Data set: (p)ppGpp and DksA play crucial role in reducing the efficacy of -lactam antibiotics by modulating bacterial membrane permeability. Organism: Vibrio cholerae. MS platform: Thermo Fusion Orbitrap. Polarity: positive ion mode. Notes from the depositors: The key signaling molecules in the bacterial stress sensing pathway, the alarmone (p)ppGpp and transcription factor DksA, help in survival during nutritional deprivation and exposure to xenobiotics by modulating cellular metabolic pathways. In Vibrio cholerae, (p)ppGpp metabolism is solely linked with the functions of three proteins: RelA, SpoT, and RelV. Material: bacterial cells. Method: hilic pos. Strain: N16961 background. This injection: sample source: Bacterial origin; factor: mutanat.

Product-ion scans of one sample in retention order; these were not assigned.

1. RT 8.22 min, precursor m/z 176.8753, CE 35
[94.1069,26]
[128.9073,29]
[169.8488,28]
[176.8759,100]

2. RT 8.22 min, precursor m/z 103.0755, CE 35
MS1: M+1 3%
[52.5673,9]
[53.7155,13]
[54.1982,9]
[54.8244,9]
[62.5489,9]
[63.1222,9]
[69.0703,10]
[86.0969,100]

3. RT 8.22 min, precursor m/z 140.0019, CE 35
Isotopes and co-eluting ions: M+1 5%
[51.6256,80]
[52.7122,81]
[60.0668,82]
[62.6638,90]
[69.0338,100]
[94.2905,81]
[98.3505,86]
[109.2186,83]
[120.7087,89]
[129.6513,77]

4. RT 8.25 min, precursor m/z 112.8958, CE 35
[65.0292,46]
[65.0605,59]
[72.0811,100]
[105.9994,48]

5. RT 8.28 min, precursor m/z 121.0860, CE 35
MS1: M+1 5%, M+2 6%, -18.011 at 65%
[54.3417,100]

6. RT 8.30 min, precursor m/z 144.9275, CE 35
[53.2137,25]
[61.7373,23]
[68.1586,33]
[72.0810,100]
[80.6513,25]
[85.9183,30]
[108.2813,23]
[128.1074,31]

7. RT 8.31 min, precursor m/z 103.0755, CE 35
[51.3736,8]
[53.2552,9]
[56.9792,8]
[61.2789,10]
[86.0969,100]
[101.5591,9]

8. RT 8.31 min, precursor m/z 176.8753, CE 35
[77.9643,35]
[79.0881,34]
[141.0693,37]
[173.8862,33]
[176.8757,100]

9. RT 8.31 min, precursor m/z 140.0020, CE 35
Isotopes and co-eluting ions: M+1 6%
[55.1922,60]
[58.6716,63]
[69.0338,100]
[73.4278,60]
[93.1031,55]
[108.6372,48]
[114.0815,52]

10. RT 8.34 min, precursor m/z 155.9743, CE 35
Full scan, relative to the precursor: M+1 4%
[83.0605,28]
[110.0716,100]
[114.0917,52]
[121.0313,26]

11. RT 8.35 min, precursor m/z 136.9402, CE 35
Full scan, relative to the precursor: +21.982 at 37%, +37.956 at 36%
[54.0728,72]
[81.0702,100]
[104.9624,69]

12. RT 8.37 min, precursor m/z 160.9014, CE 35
[52.0110,16]
[72.0812,100]
[85.0534,19]
[108.0068,18]
[144.1021,22]
[160.9020,67]

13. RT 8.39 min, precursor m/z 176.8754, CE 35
[54.3143,34]
[59.6142,33]
[59.9596,34]
[59.9814,33]
[85.4027,37]
[115.4126,36]
[117.3199,36]
[155.5467,35]
[173.5478,61]
[176.8759,100]

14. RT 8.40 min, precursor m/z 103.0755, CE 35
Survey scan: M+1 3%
[65.3708,9]
[69.0703,12]
[86.0969,100]

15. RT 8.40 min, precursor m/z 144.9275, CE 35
[72.0812,100]
[84.0811,22]
[96.9244,19]
[128.1073,40]

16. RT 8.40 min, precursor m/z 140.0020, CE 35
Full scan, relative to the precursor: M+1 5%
[66.0121,100]
[69.0337,90]
[135.0022,83]

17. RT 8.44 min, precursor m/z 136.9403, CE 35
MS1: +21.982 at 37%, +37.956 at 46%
[81.0703,100]
[95.9326,57]
[122.0664,70]

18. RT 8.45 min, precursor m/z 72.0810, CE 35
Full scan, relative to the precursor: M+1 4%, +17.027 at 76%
[56.5559,3]
[59.9817,3]
[62.8733,2]
[67.2977,2]
[67.4660,3]
[72.0812,100]

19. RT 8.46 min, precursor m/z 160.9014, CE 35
[52.9158,32]
[54.0991,34]
[56.6496,30]
[59.5649,32]
[67.6532,32]
[72.0810,93]
[100.5681,39]
[106.6758,33]
[157.6345,31]
[160.9020,100]

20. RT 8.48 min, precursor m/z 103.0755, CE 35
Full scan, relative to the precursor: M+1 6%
[50.5713,11]
[50.6783,10]
[52.8697,13]
[79.7051,11]
[86.0969,100]
[91.6267,11]
[92.4797,13]
[99.0892,11]

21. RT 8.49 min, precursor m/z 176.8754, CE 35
[75.0783,33]
[110.9515,33]
[122.0018,32]
[176.8760,100]

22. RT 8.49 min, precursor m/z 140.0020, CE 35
[69.0338,100]
[71.0140,85]
[93.9029,63]
[94.0711,63]

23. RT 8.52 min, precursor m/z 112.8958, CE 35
[53.0439,50]
[68.9230,48]
[70.0654,100]
[72.0812,56]
[99.0850,43]

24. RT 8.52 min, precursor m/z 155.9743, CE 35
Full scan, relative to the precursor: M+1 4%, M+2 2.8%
[58.0654,19]
[77.5217,19]
[79.7197,19]
[82.7035,19]
[85.5249,19]
[110.0718,100]
[110.3953,18]
[114.0918,50]
[121.1853,19]
[138.7837,18]

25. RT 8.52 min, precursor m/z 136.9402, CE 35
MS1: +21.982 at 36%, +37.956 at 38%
[77.9090,56]
[81.0701,100]
[119.0351,63]

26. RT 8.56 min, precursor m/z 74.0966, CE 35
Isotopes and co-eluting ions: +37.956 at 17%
[57.1398,21]
[74.0969,100]

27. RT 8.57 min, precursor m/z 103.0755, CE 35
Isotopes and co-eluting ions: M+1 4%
[52.0780,12]
[68.0596,11]
[69.0703,12]
[86.0969,100]

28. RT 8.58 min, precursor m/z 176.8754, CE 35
[60.0559,33]
[70.0655,80]
[71.0689,100]
[88.8641,13]
[117.0740,25]
[176.8757,51]

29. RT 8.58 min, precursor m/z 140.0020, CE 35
[53.0721,36]
[58.9517,41]
[69.0339,100]
[99.8689,47]
[105.9206,41]

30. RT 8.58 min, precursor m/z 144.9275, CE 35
[70.0655,47]
[72.0810,100]
[86.0603,99]
[123.9700,28]

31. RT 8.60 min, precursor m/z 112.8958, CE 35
[70.0656,100]
[72.0811,22]
[85.0244,15]
[87.0201,15]

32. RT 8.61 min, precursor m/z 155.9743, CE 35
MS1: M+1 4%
[78.0265,29]
[78.9923,22]
[110.0717,100]
[114.0917,78]

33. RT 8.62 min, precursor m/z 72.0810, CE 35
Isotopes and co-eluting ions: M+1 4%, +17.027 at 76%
[50.3713,2]
[51.5583,2]
[52.1195,2]
[52.6480,2]
[65.9381,3]
[72.0812,100]

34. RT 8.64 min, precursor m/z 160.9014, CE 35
[62.5986,29]
[88.7611,27]
[89.6871,23]
[96.5911,25]
[129.3019,28]
[160.9019,100]

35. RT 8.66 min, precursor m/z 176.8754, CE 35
[60.0559,37]
[70.0655,100]
[71.0623,17]
[71.0689,99]
[87.8752,16]
[159.9864,17]
[176.8761,49]

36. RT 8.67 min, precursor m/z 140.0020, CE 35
[52.9987,47]
[61.9109,57]
[69.0338,100]
[87.9823,60]
[112.8652,55]

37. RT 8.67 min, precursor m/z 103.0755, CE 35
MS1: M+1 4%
[69.0702,21]
[72.0993,11]
[78.0160,10]
[86.0969,100]

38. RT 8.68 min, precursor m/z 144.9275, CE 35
[70.0654,28]
[72.0812,34]
[86.0604,100]
[90.9079,34]
[121.1351,28]
[130.0287,28]
[131.0498,27]

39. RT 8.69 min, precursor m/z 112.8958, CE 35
[70.0654,100]
[72.0811,44]
[78.9423,24]
[99.9915,24]

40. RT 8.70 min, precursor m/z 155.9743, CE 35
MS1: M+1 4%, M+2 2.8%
[60.0237,36]
[82.0529,40]
[97.1278,35]
[110.0715,100]
[114.0917,65]

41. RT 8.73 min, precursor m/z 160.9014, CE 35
[50.9845,32]
[89.9847,32]
[125.8748,39]
[160.9019,100]

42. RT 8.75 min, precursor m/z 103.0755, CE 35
[54.4580,12]
[62.4831,13]
[65.8715,14]
[66.9018,13]
[68.1945,14]
[76.3234,14]
[78.5305,13]
[86.0969,100]
[101.1184,12]

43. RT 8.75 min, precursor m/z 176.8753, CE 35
[59.0241,25]
[62.0194,29]
[63.0083,28]
[70.0653,36]
[71.0689,55]
[84.0624,26]
[111.0795,35]
[176.8758,100]

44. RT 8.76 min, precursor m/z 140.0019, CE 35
[52.9263,91]
[60.0202,88]
[61.7651,79]
[63.3103,81]
[63.6021,100]
[64.4325,81]
[81.7959,97]
[82.9696,84]
[119.1895,84]

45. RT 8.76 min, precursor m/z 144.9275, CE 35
[72.0811,74]
[86.0603,100]
[119.8521,49]
[121.9670,62]

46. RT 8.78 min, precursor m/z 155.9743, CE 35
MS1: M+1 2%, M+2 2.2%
[83.0606,33]
[110.0716,100]
[114.0918,99]
[137.8298,32]
[145.0890,33]

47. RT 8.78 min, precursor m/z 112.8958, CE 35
[50.9681,49]
[50.9765,59]
[53.0111,73]
[62.9029,67]
[70.0653,100]
[72.0810,79]
[89.0832,59]

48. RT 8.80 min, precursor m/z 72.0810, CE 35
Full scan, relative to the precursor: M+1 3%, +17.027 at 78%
[50.6412,3]
[51.0109,3]
[72.0812,100]

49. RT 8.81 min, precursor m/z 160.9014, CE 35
[52.5345,38]
[70.3017,33]
[71.0063,41]
[73.5899,38]
[75.1772,37]
[89.3869,36]
[110.9210,47]
[157.7288,38]
[160.9019,100]

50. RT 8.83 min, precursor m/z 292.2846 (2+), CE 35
[57.0703,41]
[59.0495,100]
[71.0859,53]
[85.1016,51]
[99.1171,4]
[117.0915,22]
[135.1021,16]
[141.1641,4]
[160.9017,4]
[275.2586,6]

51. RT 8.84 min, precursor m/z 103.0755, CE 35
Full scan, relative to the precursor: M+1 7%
[50.0460,15]
[65.7972,15]
[69.0703,15]
[73.3312,15]
[85.4363,15]
[86.0969,100]
[98.8362,13]

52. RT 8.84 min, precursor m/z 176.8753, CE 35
[65.9031,26]
[70.0655,23]
[126.1034,19]
[176.8760,100]

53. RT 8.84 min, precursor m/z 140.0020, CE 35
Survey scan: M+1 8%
[61.9790,81]
[69.0338,100]
[86.0674,85]
[108.0157,82]

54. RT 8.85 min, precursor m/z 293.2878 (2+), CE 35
[57.0703,36]
[59.0495,100]
[60.0529,15]
[71.0860,41]
[72.0892,13]
[85.1016,31]
[86.1048,12]
[117.0916,16]
[149.0240,42]
[160.9020,14]

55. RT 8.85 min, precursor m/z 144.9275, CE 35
[51.4341,61]
[68.1755,68]
[68.4364,70]
[86.0603,100]
[115.8195,69]

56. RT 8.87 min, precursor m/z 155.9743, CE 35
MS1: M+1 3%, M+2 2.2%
[60.9845,40]
[61.9700,32]
[110.0716,100]
[114.0917,66]

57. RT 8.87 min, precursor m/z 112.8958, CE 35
[50.7887,82]
[61.2985,93]
[61.3966,94]
[78.4591,85]
[85.2183,100]
[112.8959,93]

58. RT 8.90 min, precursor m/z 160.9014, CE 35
[106.9507,38]
[124.1577,41]
[141.9860,43]
[160.9016,100]

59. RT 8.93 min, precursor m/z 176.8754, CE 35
[87.9589,28]
[99.0634,26]
[151.0933,27]
[176.8757,100]

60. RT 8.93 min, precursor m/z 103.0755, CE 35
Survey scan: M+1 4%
[58.0653,13]
[61.7218,11]
[62.4414,11]
[63.2454,10]
[69.4872,11]
[86.0969,100]

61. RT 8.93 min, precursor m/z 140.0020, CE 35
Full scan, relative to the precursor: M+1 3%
[66.7580,53]
[69.0337,100]
[72.6221,57]
[80.6988,56]
[93.0705,61]
[121.7685,52]

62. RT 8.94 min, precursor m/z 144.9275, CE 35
[51.6921,70]
[55.2376,70]
[66.3878,69]
[76.9429,100]
[78.5215,80]
[79.2596,69]
[88.6705,91]
[117.1491,66]
[128.8858,74]
[131.3082,70]

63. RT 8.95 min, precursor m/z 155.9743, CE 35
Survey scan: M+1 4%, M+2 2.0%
[56.4928,38]
[57.6566,34]
[63.2757,35]
[66.8745,50]
[84.2610,36]
[110.0718,100]
[114.0917,49]
[114.3338,39]
[135.4264,38]
[146.8034,35]

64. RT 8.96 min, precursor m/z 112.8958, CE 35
[69.0242,85]
[70.0654,95]
[72.0810,100]
[79.9190,78]

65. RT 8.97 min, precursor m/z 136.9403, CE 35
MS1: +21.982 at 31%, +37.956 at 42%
[69.9133,38]
[81.0020,47]
[81.0702,100]
[112.9226,55]

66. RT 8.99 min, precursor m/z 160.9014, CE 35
[65.3133,46]
[70.7971,55]
[89.5568,49]
[99.3714,53]
[115.0093,47]
[115.3135,44]
[145.9487,52]
[160.9016,100]

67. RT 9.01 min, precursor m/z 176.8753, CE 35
[50.1588,29]
[58.2324,27]
[68.4037,28]
[70.0652,31]
[87.4450,34]
[90.6311,33]
[100.5350,29]
[157.1840,29]
[173.5475,80]
[176.8757,100]

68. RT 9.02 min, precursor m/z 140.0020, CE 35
[69.0339,100]
[109.9718,52]
[120.1444,49]

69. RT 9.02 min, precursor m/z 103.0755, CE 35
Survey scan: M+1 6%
[61.9654,13]
[69.0701,12]
[86.0605,10]
[86.0970,100]

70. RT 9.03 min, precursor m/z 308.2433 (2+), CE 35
[57.0337,96]
[59.0495,50]
[98.5147,24]
[99.0809,33]
[112.8963,29]
[114.8932,40]
[157.1229,48]
[176.8760,100]
[291.2171,60]
[363.3081,25]

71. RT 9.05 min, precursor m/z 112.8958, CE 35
[62.5062,100]
[64.8901,79]
[65.8271,78]
[72.4662,89]
[84.8938,92]

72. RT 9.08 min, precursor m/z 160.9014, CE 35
[52.9889,33]
[74.9702,31]
[160.9020,100]

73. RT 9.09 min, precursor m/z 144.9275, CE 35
[54.4050,82]
[56.4910,100]
[76.4184,90]
[99.4833,94]
[103.2890,89]
[108.7379,86]
[110.3248,82]
[114.5582,86]
[126.4341,84]
[140.0919,83]

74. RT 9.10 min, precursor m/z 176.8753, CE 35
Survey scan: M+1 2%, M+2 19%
[50.2775,26]
[54.1778,21]
[55.1168,22]
[59.0053,20]
[60.8065,20]
[63.1048,23]
[74.9327,25]
[137.4115,22]
[176.8758,100]

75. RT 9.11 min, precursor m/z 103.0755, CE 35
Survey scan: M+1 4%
[66.7305,14]
[69.0702,12]
[80.2794,12]
[86.0969,100]
[99.9718,12]

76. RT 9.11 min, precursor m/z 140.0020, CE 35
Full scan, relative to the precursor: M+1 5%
[53.6642,60]
[55.2571,63]
[63.0848,49]
[67.6430,48]
[69.0338,100]
[71.7365,52]
[73.3288,49]
[76.4153,51]
[96.5937,48]
[115.2472,49]

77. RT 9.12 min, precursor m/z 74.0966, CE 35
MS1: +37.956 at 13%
[74.0603,22]
[74.0968,100]

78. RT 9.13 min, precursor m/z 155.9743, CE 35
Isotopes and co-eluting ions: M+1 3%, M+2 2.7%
[67.9514,36]
[69.0845,31]
[83.0606,29]
[110.0717,100]
[114.0919,53]

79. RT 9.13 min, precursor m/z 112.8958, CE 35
[59.6123,89]
[66.1114,100]
[83.5546,75]
[88.3042,80]
[92.5664,84]
[97.9176,78]

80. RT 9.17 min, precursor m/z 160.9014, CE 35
[78.0685,75]
[99.0989,72]
[100.9359,80]
[124.9559,71]
[160.9019,100]

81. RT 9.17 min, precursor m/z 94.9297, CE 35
[86.4217,93]
[91.7446,100]

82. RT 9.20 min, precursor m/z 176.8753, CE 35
[52.9877,25]
[90.9805,22]
[95.0710,27]
[126.1695,22]
[152.1700,21]
[176.8759,100]

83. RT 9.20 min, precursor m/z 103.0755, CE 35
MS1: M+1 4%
[51.0862,9]
[57.1712,10]
[64.2112,10]
[72.7599,11]
[82.0695,10]
[83.4975,11]
[86.0969,100]
[90.8058,10]
[90.8379,11]
[95.8446,9]

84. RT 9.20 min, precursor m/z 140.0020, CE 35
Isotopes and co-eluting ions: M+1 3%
[52.9639,46]
[69.0338,100]
[101.9878,58]
[101.9916,53]
[121.1186,70]

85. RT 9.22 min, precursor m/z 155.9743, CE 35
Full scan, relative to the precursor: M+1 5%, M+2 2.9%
[79.9746,42]
[110.0717,100]
[110.8450,40]
[114.0918,82]
[126.8370,37]

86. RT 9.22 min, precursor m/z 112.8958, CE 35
[52.7988,82]
[69.9042,100]
[87.7921,78]
[110.3708,78]

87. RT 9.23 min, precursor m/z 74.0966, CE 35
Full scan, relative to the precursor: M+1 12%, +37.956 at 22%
[74.0604,22]
[74.0967,100]

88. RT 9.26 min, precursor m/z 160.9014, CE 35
[91.8560,35]
[93.2035,37]
[132.4489,38]
[160.9021,100]

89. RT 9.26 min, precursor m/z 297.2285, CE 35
[50.9919,38]
[64.8985,37]
[81.0583,37]
[98.0968,62]
[99.0920,100]
[116.0530,46]
[140.0709,68]
[160.9019,51]
[211.1814,46]
[252.1969,49]

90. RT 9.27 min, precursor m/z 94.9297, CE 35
[67.3410,85]
[79.4056,100]
[85.9755,84]

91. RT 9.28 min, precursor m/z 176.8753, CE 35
[57.9648,18]
[75.1042,23]
[88.0336,21]
[109.0696,19]
[176.8760,100]

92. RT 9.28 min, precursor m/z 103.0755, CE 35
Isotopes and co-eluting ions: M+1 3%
[55.6390,11]
[57.1241,12]
[82.4482,15]
[86.0968,100]

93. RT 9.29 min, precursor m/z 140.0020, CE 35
[52.3160,89]
[62.2488,100]
[62.6416,94]
[65.5990,84]
[66.9776,86]
[68.4469,95]
[71.7852,97]
[71.8623,97]
[75.8743,86]
[106.7948,93]

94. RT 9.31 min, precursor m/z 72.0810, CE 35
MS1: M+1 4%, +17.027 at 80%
[70.3557,4]
[72.0812,100]

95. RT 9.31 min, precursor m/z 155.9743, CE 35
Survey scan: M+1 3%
[66.0605,47]
[110.0715,78]
[114.0920,100]
[155.9769,51]

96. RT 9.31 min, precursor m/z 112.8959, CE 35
[53.2482,100]
[55.6472,97]
[57.3731,96]
[61.5122,94]
[62.8974,97]
[65.6569,91]
[65.6886,90]
[81.9935,100]
[87.4176,95]
[96.8269,92]

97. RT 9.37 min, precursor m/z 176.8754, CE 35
[51.2495,20]
[52.6469,23]
[65.2915,23]
[68.7824,23]
[76.1835,23]
[80.8934,22]
[86.1191,27]
[90.5415,23]
[173.5361,66]
[176.8756,100]

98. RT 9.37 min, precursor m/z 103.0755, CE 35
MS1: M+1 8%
[50.5919,12]
[55.1377,12]
[57.4180,15]
[62.7605,15]
[86.0969,100]

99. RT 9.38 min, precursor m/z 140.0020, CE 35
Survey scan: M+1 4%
[56.5783,62]
[62.3167,62]
[69.0339,100]
[70.2281,69]
[98.5592,72]
[111.7021,66]
[135.7680,65]

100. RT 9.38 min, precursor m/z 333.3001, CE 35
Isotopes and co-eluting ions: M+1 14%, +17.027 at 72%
[54.9577,54]
[57.0702,85]
[94.0435,52]
[149.9734,73]
[149.9805,63]
[150.0020,94]
[176.8757,100]
[197.9948,56]
[212.8533,78]

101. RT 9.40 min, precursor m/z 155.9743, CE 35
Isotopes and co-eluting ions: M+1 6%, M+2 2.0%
[50.2130,43]
[52.2366,49]
[67.6329,47]
[71.1758,53]
[75.5364,51]
[84.9827,62]
[96.6133,50]
[110.0718,89]
[114.0915,100]

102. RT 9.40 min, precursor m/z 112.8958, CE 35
[51.0430,84]
[52.9851,94]
[72.0062,100]
[92.0225,98]
[108.1493,99]

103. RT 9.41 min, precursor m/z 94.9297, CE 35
[63.0529,87]
[71.9741,97]
[87.1212,100]

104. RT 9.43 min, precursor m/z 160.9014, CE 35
[49.9997,45]
[75.0769,47]
[86.0192,47]
[160.9018,100]

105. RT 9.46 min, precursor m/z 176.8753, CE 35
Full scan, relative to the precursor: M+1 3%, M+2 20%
[87.0107,24]
[90.0405,25]
[116.0845,25]
[176.8761,100]

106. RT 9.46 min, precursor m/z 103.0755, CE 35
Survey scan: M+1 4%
[52.9823,14]
[57.5459,14]
[64.3072,13]
[78.6202,15]
[81.0337,14]
[86.0970,100]
[91.2402,15]

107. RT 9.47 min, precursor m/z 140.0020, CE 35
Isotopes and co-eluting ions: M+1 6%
[57.5178,48]
[65.4220,49]
[69.0338,100]
[70.3039,56]
[76.2003,48]
[88.7754,54]
[113.5074,56]
[125.8016,50]
[137.5497,48]

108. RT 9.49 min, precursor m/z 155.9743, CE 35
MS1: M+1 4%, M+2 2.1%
[101.0888,34]
[102.0508,34]
[110.0718,67]
[114.0917,100]

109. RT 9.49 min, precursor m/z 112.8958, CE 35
[58.1738,84]
[58.5032,97]
[71.7032,82]
[72.0810,92]
[72.3163,92]
[76.2471,81]
[82.7918,82]
[92.7832,84]
[98.6446,100]

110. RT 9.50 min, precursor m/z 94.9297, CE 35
[63.6372,100]

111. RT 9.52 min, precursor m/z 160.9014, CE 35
[67.9980,34]
[89.9586,42]
[97.0447,35]
[160.9016,100]

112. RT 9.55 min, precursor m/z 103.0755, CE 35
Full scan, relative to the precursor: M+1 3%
[53.6163,12]
[56.6508,12]
[58.8091,12]
[63.1197,12]
[68.6694,13]
[69.0700,15]
[86.0968,100]
[97.7990,13]
[99.2219,13]

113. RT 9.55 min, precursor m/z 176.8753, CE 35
[50.9133,38]
[88.0728,34]
[105.1441,36]
[128.9545,34]
[157.9193,34]
[162.0729,33]
[176.8755,100]

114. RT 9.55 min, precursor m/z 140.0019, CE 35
[67.0875,44]
[69.0338,100]
[115.0020,44]

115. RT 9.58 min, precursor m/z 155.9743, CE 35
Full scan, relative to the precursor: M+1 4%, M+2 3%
[76.0530,33]
[78.9475,38]
[110.0715,100]
[114.0920,44]
[146.9887,34]

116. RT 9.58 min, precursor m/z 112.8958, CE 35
[51.8037,74]
[53.5701,100]
[68.3512,89]
[75.2397,100]
[82.6649,91]
[83.5101,81]
[93.4458,78]
[96.6828,75]
[96.6864,71]
[106.6373,89]

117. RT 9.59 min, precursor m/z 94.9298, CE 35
[88.9527,100]
[94.9300,100]

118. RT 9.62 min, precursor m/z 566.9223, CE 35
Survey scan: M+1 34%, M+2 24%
[59.8929,51]
[112.8961,100]
[115.0787,55]
[165.2022,56]
[227.7671,57]
[280.1618,54]
[292.0315,51]
[478.1832,57]
[516.8129,56]
[561.9193,91]
